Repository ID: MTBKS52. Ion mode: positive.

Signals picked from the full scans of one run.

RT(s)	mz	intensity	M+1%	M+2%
849	261.223	4.0e1	-	-
849	435.073	1.8e1	-	-
850	610.365	4.8e1	-	-
850	225.045	2.5e1	-	-
850	702.523	1.7e1	-	-
850	437.072	1.6e1	-	-
850	113.964	2.8e1	-	-
850	137.966	1.8e1	-	-
851	115.965	3.4e1	-	-
853	549.412	5.5e1	-	-
853	498.319	2.2e1	-	-
853	144.976	2.0e1	-	-
854	733.440	4.9e1	-	-
854	734.454	2.7e1	-	-
854	138.972	1.6e1	-	-
854	186.976	4.7e1	-	-
854	100.011	2.4e1	-	-
855	141.957	4.6e1	-	-
855	337.272	2.7e1	-	-
855	271.083	2.1e1	-	-
855	101.010	1.5e1	-	-
856	117.957	1.5e1	-	-
857	711.457	5.1e1	-	-
857	186.980	4.5e1	-	-
857	433.242	2.3e1	-	-
857	183.966	1.5e1	-	-
857	223.990	4.6e1	-	-
858	284.906	4.3e1	-	-
858	617.414	7.4e1	-	-
858	143.959	6.9e1	-	-
858	182.962	6.6e1	-	-
858	600.417	4.2e1	-	-
858	615.407	3.6e1	-	-
858	115.964	3.5e1	-	-
859	599.403	5.5e1	-	-
859	125.973	1.7e1	-	-
860	633.407	5.5e1	-	-
860	113.013	4.1e1	-	-
860	245.877	3.0e1	-	-
860	142.988	2.3e1	-	-
861	487.362	1.9e1	-	-
862	143.963	7.1e1	-	-
862	158.960	1.7e1	-	-
862	484.267	1.8e1	-	-
863	140.992	5.1e1	-	-
863	536.176	3.0e1	-	-
863	145.959	2.4e1	-	-
864	165.984	2.2e1	-	-
864	286.905	2.0e1	-	-
865	613.204	4.6e1	-	-
865	399.301	1.8e1	-	-
865	614.221	1.5e1	-	-
865	685.119	4.2e1	-	-
865	615.221	2.4e1	-	-
866	313.265	2.8e1	-	-
866	304.970	2.3e1	-	-
867	291.604	4.6e1	-	-
867	391.226	2.2e1	-	-
868	503.218	5.5e1	-	-
868	613.220	3.5e1	-	-
868	1018.463	2.6e1	-	-
868	480.447	2.0e1	-	-
868	557.292	1.6e1	-	-
868	494.217	1.6e1	-	-
868	512.223	5.7e1	-	-
868	271.593	4.8e1	-	-
868	510.229	4.2e1	-	-
868	284.911	2.1e1	-	-
868	269.594	1.5e1	-	-
869	538.189	5.8e1	-	-
869	780.320	4.6e1	71	-
869	687.123	2.8e1	-	-
869	510.715	2.5e1	-	-
869	292.107	1.8e1	-	-
869	1095.475	1.6e1	-	-
869	947.520	8.1e1	48	20
869	579.203	4.4e1	-	-
869	1024.432	3.5e1	-	-
869	367.194	3.4e1	-	-
869	567.148	1.7e1	-	-
869	686.124	1.7e1	-	-
869	568.139	1.6e1	-	-
870	639.125	5.9e1	-	-
870	988.518	4.2e1	-	-
870	493.209	4.0e1	-	-
870	1503.722	3.5e1	58	-
870	243.887	3.4e1	-	-
870	1121.369	2.8e1	-	-
870	781.816	2.3e1	-	-
870	137.963	1.6e1	-	-
870	269.094	5.7e1	-	-
870	182.960	5.6e1	-	-
870	352.319	5.0e1	-	-
870	291.607	4.9e1	-	-
870	988.507	3.6e1	-	-
870	514.316	2.3e1	-	-
871	540.676	2.8e1	-	-
871	467.267	7.6e1	-	-
871	1019.451	5.5e1	-	-
871	512.719	3.8e1	-	-
